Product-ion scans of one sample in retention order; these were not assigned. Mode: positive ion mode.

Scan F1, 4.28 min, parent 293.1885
93.076	8
95.092	14
97.070	10
105.041	19
109.071	8
123.050	6
123.086	10
125.066	20
127.118	7
131.093	7
133.108	8
135.126	12
149.102	8
151.121	9
161.000	7
179.011	11
181.130	7
191.072	7
197.024	28
209.080	14
209.127	11
215.035	37
219.107	8
229.088	9
247.101	6
249.163	7
291.168	7
293.187	100

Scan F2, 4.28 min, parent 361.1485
95.055	3
105.039	77
105.077	3
106.044	5
119.056	4
125.102	3
147.053	5
149.067	6
154.071	3
161.069	3
163.084	100
164.089	7
177.060	3
179.078	14
181.063	3
197.059	5
207.076	3
215.035	6
241.102	4
253.091	3
329.120	10
333.146	3

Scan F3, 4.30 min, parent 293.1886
91.061	6
93.074	12
95.091	11
97.070	7
105.037	14
107.091	6
109.108	9
111.088	6
121.110	7
123.086	14
125.066	35
127.120	6
145.113	6
149.000	8
149.103	11
161.001	6
161.105	10
163.121	10
165.138	8
179.012	10
181.131	7
189.138	6
197.022	22
209.127	18
215.034	34
249.157	6
291.170	8
293.188	100

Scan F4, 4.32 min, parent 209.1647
77.044	7
95.052	10
105.040	100
106.043	3
149.068	52

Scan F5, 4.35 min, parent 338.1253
93.074	6
105.039	19
135.087	5
147.125	5
149.066	8
149.106	5
167.079	13
179.012	10
197.022	10
203.080	5
215.032	10
285.074	6
335.202	49
336.202	100
338.125	30

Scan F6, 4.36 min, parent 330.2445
105.039	26
125.066	8
127.117	3
149.067	100
150.072	8
163.120	3
191.115	5
209.128	18

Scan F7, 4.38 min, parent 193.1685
77.043	9
79.058	10
81.076	7
91.059	45
93.074	42
94.070	28
95.055	7
95.092	7
103.060	9
105.049	14
105.075	25
106.078	6
107.056	13
107.090	71
119.068	11
119.092	27
120.099	6
122.067	10
133.107	23
135.050	18
135.074	11
135.124	80
136.083	100
136.128	12
137.106	7
145.108	5
148.083	8
175.157	12

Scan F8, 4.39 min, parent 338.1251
73.085	8
95.090	9
105.038	19
125.065	10
125.101	8
133.107	8
136.083	9
149.068	12
152.057	8
155.117	21
160.998	8
163.082	11
167.079	100
168.082	13
197.021	15
215.036	15
267.142	9
277.192	7
278.195	8
291.124	12
335.204	17
336.204	41
338.128	31

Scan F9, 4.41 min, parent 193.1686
77.044	9
79.059	8
81.075	6
91.059	32
93.074	37
94.070	32
95.054	10
95.092	7
105.050	20
105.076	22
107.055	17
107.091	66
117.076	11
119.065	12
119.091	23
120.099	6
121.107	5
125.054	11
131.093	10
133.107	41
135.051	12
135.075	7
135.124	100
136.083	38
136.126	12
145.111	7
147.124	5
149.088	5

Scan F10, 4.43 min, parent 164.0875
77.043	16
95.054	34
105.040	100
106.043	9

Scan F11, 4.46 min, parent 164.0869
77.043	21
95.054	37
105.041	100
106.043	11

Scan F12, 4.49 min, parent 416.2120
89.065	3
99.049	8
105.039	14
145.056	4
149.067	100
150.070	10
193.094	4
233.113	5

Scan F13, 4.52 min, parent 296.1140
83.055	6
93.075	8
95.090	5
105.039	100
105.075	7
106.044	13
107.090	5
127.118	7
133.025	5
133.111	5
149.067	27
151.081	7
161.001	16
163.083	25
179.010	16
197.022	46
215.033	70
216.038	9

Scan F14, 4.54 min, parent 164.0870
77.043	22
95.054	33
105.040	100
106.044	8

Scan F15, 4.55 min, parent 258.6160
77.043	3
95.054	6
105.039	100
106.042	9
160.999	10
163.083	33
164.088	5
179.011	24
197.022	44
198.025	4
211.038	4
215.033	67
216.037	8
229.050	3
233.045	4

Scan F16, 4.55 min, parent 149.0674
77.043	20
78.047	3
95.054	29
96.060	3
105.040	100
106.045	9
149.066	16

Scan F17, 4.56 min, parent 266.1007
77.042	5
95.053	13
105.039	100
106.040	8
107.091	4
127.117	3
130.985	11
132.980	7
146.982	5
148.997	8
150.992	69
163.083	14
169.003	33
179.012	4
187.015	5
191.023	11
191.067	6
194.985	4
200.997	5
209.036	26
209.081	5
210.037	4
212.994	16
213.995	4
215.034	8
231.007	6
235.015	3
253.028	24

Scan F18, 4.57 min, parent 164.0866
77.043	20
95.054	33
105.040	100
106.043	8

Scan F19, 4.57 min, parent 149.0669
77.044	36
95.054	30
105.041	100
106.043	9
149.068	20

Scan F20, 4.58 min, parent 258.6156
77.043	3
95.054	4
105.039	100
106.042	9
160.999	8
163.083	37
164.086	5
179.010	20
197.022	35
198.026	3
211.037	3
215.033	58
216.037	5
229.049	3

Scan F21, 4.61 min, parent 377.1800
105.038	21
145.077	7
157.059	3
160.999	9
179.010	22
191.069	9
197.021	39
197.092	20
198.025	3
206.098	12
209.077	11
215.033	65
216.035	5
233.044	4
255.065	5
258.114	100
259.116	5
277.087	9
295.099	48
296.101	6
313.110	26
319.064	3

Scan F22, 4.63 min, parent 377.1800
105.039	22
145.077	8
160.999	9
173.058	3
179.010	21
191.069	10
197.022	39
197.093	24
206.098	13
209.078	10
215.033	64
216.036	5
233.045	4
255.067	4
258.114	100
259.117	5
277.089	10
295.099	49
296.103	7
313.111	27
314.114	4

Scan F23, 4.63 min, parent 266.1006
95.055	4
105.039	50
106.041	7
128.970	3
130.984	6
132.981	6
134.996	7
148.997	13
150.991	100
151.994	7
163.082	8
164.971	4
167.006	6
169.003	53
170.005	5
191.024	7
194.982	6
200.995	4
205.027	4
207.040	8
209.036	26
210.998	4
212.995	37
229.998	3
231.006	7
235.014	5
253.028	27
254.029	4

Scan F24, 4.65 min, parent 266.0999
81.037	6
91.061	4
95.056	9
105.038	62
106.041	4
126.990	4
132.980	6
146.985	5
148.997	13
150.991	100
151.993	6
163.084	4
164.971	5
167.005	6
169.002	39
182.981	5
187.012	4
191.023	7
194.983	10
197.025	6
200.992	6
207.037	6
209.036	18
212.995	25
215.034	5
231.005	9
235.016	6
253.026	26

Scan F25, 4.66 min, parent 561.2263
127.118	4
161.000	5
179.010	8
197.020	23
215.033	34
233.083	3
255.068	7
261.121	28
262.126	8
277.085	7
295.099	53
296.107	7
311.068	3
313.111	56
314.112	6
315.111	4
321.180	9
323.095	100
323.197	11
324.100	17
337.119	6
341.107	80
342.111	14
353.244	10
369.207	4
387.222	3
399.127	5
559.351	5

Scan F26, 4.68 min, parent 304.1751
95.090	6
105.038	40
105.077	6
127.117	7
149.066	8
161.000	12
165.135	12
173.056	10
179.010	42
189.054	15
191.066	21
197.021	69
199.074	6
209.078	8
213.090	9
215.033	100
216.036	13
217.083	9
229.085	18
231.102	27
247.096	41
248.098	7
251.107	8
269.119	34
271.133	8
278.182	9
287.129	41
295.098	7

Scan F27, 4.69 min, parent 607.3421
247.097	5
261.122	7
267.168	4
269.119	6
287.129	9
351.199	8
365.152	14
366.157	14
367.161	5
369.213	43
370.213	10
387.223	100
388.226	22
389.227	4
607.342	5

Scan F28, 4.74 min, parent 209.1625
77.043	4
95.052	11
105.039	100
106.039	3
149.067	42

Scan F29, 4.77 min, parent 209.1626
77.041	6
91.059	4
95.053	13
105.038	100
106.041	3
107.090	5
149.066	37
149.102	3
169.082	25
193.084	23

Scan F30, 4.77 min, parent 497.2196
259.105	13
261.121	100
262.125	11
377.173	4
437.195	9
497.220	8

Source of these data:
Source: Homo sapiens
MS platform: maXis
Preparation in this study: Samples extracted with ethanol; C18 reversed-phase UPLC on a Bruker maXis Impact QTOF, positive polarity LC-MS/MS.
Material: oral cavity swab
Clinical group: healthy late preterm infant
Method: C18 RP-UPLC maXis Impact positive mode
Repository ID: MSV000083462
